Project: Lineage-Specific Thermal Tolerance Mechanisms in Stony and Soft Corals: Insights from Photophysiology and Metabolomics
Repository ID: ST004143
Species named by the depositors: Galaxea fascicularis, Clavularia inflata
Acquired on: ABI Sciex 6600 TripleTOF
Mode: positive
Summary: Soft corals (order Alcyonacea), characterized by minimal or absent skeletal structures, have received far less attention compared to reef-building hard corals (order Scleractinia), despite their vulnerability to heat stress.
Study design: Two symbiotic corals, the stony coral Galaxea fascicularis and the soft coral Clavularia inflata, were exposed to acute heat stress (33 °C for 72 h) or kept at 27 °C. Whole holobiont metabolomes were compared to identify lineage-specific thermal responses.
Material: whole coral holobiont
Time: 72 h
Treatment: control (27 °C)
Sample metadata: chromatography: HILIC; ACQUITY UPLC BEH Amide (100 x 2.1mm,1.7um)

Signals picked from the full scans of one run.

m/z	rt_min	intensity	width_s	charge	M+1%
99.055	0.12	1.8e7	8	-	-
99.055	0.26	1.7e7	13	-	-
504.209	0.37	4.1e7	3	1	24
578.246	0.37	2.4e7	3	1	28
582.241	0.37	2.3e7	3	1	29
409.172	0.38	1.7e8	3	1	20
457.193	0.38	3.2e7	3	1	24
453.198	0.38	3.0e7	3	1	23
395.156	0.38	2.2e7	3	1	18
376.162	0.38	2.0e7	5	1	18
635.231	0.39	9.5e7	4	1	29
679.257	0.39	4.4e7	4	1	35
771.283	0.39	4.0e7	3	1	40
646.236	0.40	2.4e8	3	1	34
549.194	0.40	2.2e8	3	1	26
803.272	0.40	2.5e7	4	1	27
789.257	0.40	2.4e7	4	1	39
524.189	0.40	1.9e7	3	1	28
439.182	0.40	1.6e7	5	1	20
424.146	0.41	6.5e7	3	1	20
632.220	0.41	5.2e7	3	1	29
554.209	0.41	5.1e7	3	1	26
750.246	0.41	4.2e7	3	1	34
510.184	0.41	3.6e7	4	1	20
764.261	0.41	3.5e7	4	1	35
478.193	0.41	3.1e7	4	1	23
794.269	0.41	2.4e7	4	1	43
903.325	0.41	2.0e7	5	1	52
808.288	0.41	2.0e7	7	1	39
535.179	0.41	1.9e7	3	1	25
917.341	0.41	1.7e7	5	1	49
521.188	0.42	7.1e8	3	1	25
678.225	0.42	9.0e7	3	1	28
664.210	0.42	8.9e7	3	1	31
413.167	0.42	2.9e7	3	1	20
543.170	0.42	2.0e7	3	-	-
507.172	0.44	9.3e7	3	1	23
778.276	0.44	6.6e7	3	1	42
792.293	0.44	5.1e7	4	1	44
669.224	0.44	2.6e7	3	1	29
639.214	0.44	2.5e7	5	1	28
683.241	0.44	2.3e7	3	1	32
625.199	0.44	2.3e7	3	1	33
522.219	0.44	1.8e7	3	-	-
489.198	0.45	2.1e8	3	1	27
539.162	0.45	4.7e7	3	1	26
576.261	0.45	4.3e7	2	1	39
553.178	0.45	3.9e7	3	-	-
732.272	0.45	3.7e7	3	1	38
901.346	0.45	3.5e7	3	1	43
887.330	0.45	2.5e7	3	1	41
662.231	0.45	1.8e7	3	1	32
396.140	0.46	6.5e7	3	1	18
653.230	0.46	5.4e7	3	1	32
667.246	0.46	3.9e7	3	1	34
718.257	0.46	2.8e7	3	1	36
454.157	0.46	1.8e7	3	1	18
537.183	0.47	9.0e7	3	1	26
776.298	0.47	8.9e7	4	1	40
762.283	0.47	6.0e7	3	1	37
397.172	0.47	1.6e7	3	-	-
707.288	0.48	1.1e8	3	-	-
822.303	0.48	6.7e7	3	1	41
836.319	0.48	6.5e7	3	1	44
651.251	0.48	5.4e7	5	1	32
637.235	0.48	4.5e7	3	1	27
551.198	0.48	3.7e7	3	1	31
693.272	0.48	3.3e7	3	-	-
947.351	0.48	3.2e7	3	1	47
523.167	0.48	2.8e7	3	-	-
961.367	0.48	2.5e7	3	1	50
690.261	0.48	2.3e7	4	-	-
832.337	0.48	1.8e7	3	1	43
890.329	0.48	1.7e7	3	1	46
582.241	0.49	2.4e8	3	1	27
565.214	0.49	1.2e8	3	1	27
568.225	0.49	6.6e7	3	1	29
440.166	0.49	6.2e7	3	-	-
412.135	0.49	5.5e7	2	-	-
765.282	0.49	3.7e7	3	-	-
697.256	0.49	3.1e7	3	1	32
587.196	0.49	2.8e7	3	1	28
429.372	0.49	2.7e7	2	-	-
711.272	0.49	2.5e7	3	1	29
603.170	0.49	2.1e7	3	-	-
457.193	0.49	1.7e7	2	-	-
751.267	0.49	1.7e7	3	1	33
804.329	0.50	4.7e8	2	1	43
1047.403	0.50	4.8e7	3	-	-
679.281	0.51	1.4e9	3	1	35
665.266	0.51	1.0e9	3	1	33
790.313	0.51	2.6e8	2	1	43
936.370	0.51	2.0e8	3	1	45
950.386	0.51	1.1e8	2	1	47
922.355	0.51	9.4e7	3	1	47
701.263	0.51	8.4e7	3	1	40
687.248	0.51	6.6e7	3	1	39
75.476	0.51	6.6e7	2	-	-
647.256	0.51	6.0e7	2	1	40
73.919	0.51	4.8e7	2	-	-
717.237	0.51	3.8e7	3	-	-
779.297	0.51	3.2e7	2	1	47
703.222	0.51	2.9e7	3	1	30
649.271	0.51	2.2e7	3	-	-
772.303	0.51	1.8e7	2	-	-
635.255	0.51	1.7e7	3	-	-
554.234	0.52	1.1e9	4	1	28
811.323	0.52	6.1e8	3	1	43
797.308	0.52	3.0e8	3	1	43
825.339	0.52	2.6e8	3	-	-
549.219	0.52	8.3e7	3	1	26
654.251	0.52	5.5e7	3	1	33
529.204	0.52	4.8e7	5	1	25
576.216	0.52	3.4e7	4	1	34
640.235	0.52	3.3e7	7	-	-
543.221	0.52	2.6e7	5	1	29
644.354	0.52	2.0e7	3	-	-
685.369	0.52	1.6e7	2	-	-
540.219	0.53	1.2e9	5	1	27
686.276	0.53	5.1e8	3	1	33
672.261	0.53	3.2e8	3	1	32
700.292	0.53	1.9e8	3	-	-
526.203	0.53	4.5e7	11	1	23
695.276	0.53	4.4e7	3	1	30
524.223	0.53	2.7e7	5	-	-
519.306	0.53	2.5e7	3	1	35
662.317	0.53	2.4e7	3	1	32
76.253	0.53	2.1e7	2	-	-
429.186	0.55	2.2e9	3	1	22
451.169	0.55	4.0e7	3	-	-
384.165	0.55	3.9e7	3	-	-
556.213	0.55	3.9e7	3	1	28
510.209	0.55	2.2e7	5	1	34
399.176	0.55	2.2e7	3	-	-
546.305	0.55	1.8e7	3	-	-
415.171	0.56	2.4e9	5	1	20
304.139	0.56	3.3e8	5	1	16
561.229	0.56	2.4e8	3	1	29
370.149	0.56	5.8e7	3	1	21
570.229	0.56	5.6e7	4	1	29
311.124	0.56	4.5e7	4	-	-
337.139	0.56	4.2e7	3	1	18
268.129	0.56	3.6e7	5	1	15
412.171	0.56	2.9e7	2	1	22
385.162	0.56	1.9e7	5	1	36
341.134	0.56	1.9e7	4	-	-
576.247	0.56	1.9e7	3	-	-
547.213	0.57	2.0e8	3	1	27
620.306	0.57	1.8e8	2	1	36
516.198	0.57	8.3e7	3	-	-
226.071	0.57	6.8e7	8	1	10
634.322	0.57	6.6e7	3	1	40
515.224	0.57	5.2e7	2	-	-
424.171	0.57	4.5e7	5	1	23
562.301	0.57	4.1e7	3	-	-
560.287	0.57	3.8e7	2	-	-
456.198	0.57	3.5e7	2	-	-
345.253	0.57	3.1e7	3	-	-
583.413	0.57	3.0e7	3	1	36
614.256	0.57	2.9e7	2	-	-
542.198	0.57	2.9e7	3	-	-
445.182	0.57	2.8e7	3	-	-
436.171	0.57	2.6e7	4	1	20
745.354	0.57	2.5e7	3	-	-
584.245	0.57	2.4e7	5	1	35
361.248	0.57	2.2e7	3	-	-
483.197	0.57	1.8e7	3	-	-
459.197	0.57	1.8e7	3	-	-
391.150	0.58	3.3e8	2	-	-
258.097	0.58	2.3e8	4	1	14
533.255	0.58	1.7e8	3	1	33
297.185	0.58	1.3e8	3	1	25
501.208	0.58	9.0e7	3	1	30
154.013	0.58	5.8e7	7	1	6
533.198	0.58	5.6e7	5	1	27
315.195	0.58	4.9e7	3	1	27
469.306	0.58	4.4e7	2	-	-
411.176	0.58	4.3e7	4	-	-
528.183	0.58	4.2e7	3	-	-
410.155	0.58	3.2e7	5	1	24
472.193	0.58	3.1e7	5	-	-
136.003	0.58	2.6e7	5	-	-
600.240	0.58	2.4e7	3	-	-
469.182	0.58	2.3e7	3	-	-
386.135	0.58	2.0e7	4	-	-
582.406	0.58	1.8e7	3	-	-
290.123	0.59	5.1e8	4	1	14
783.293	0.59	6.3e7	3	1	36
403.139	0.59	5.4e7	2	1	43
212.055	0.59	4.7e7	5	-	-
560.264	0.59	4.1e7	2	-	-
423.175	0.59	3.1e7	3	-	-
373.128	0.59	2.7e7	3	-	-
353.243	0.59	2.0e7	2	-	-
503.224	0.59	1.6e7	2	-	-
182.045	0.60	2.5e8	3	1	9
658.246	0.60	2.2e8	3	1	31
168.029	0.60	1.6e8	3	1	8
286.128	0.60	1.3e8	3	-	-
196.060	0.60	1.1e8	3	-	-
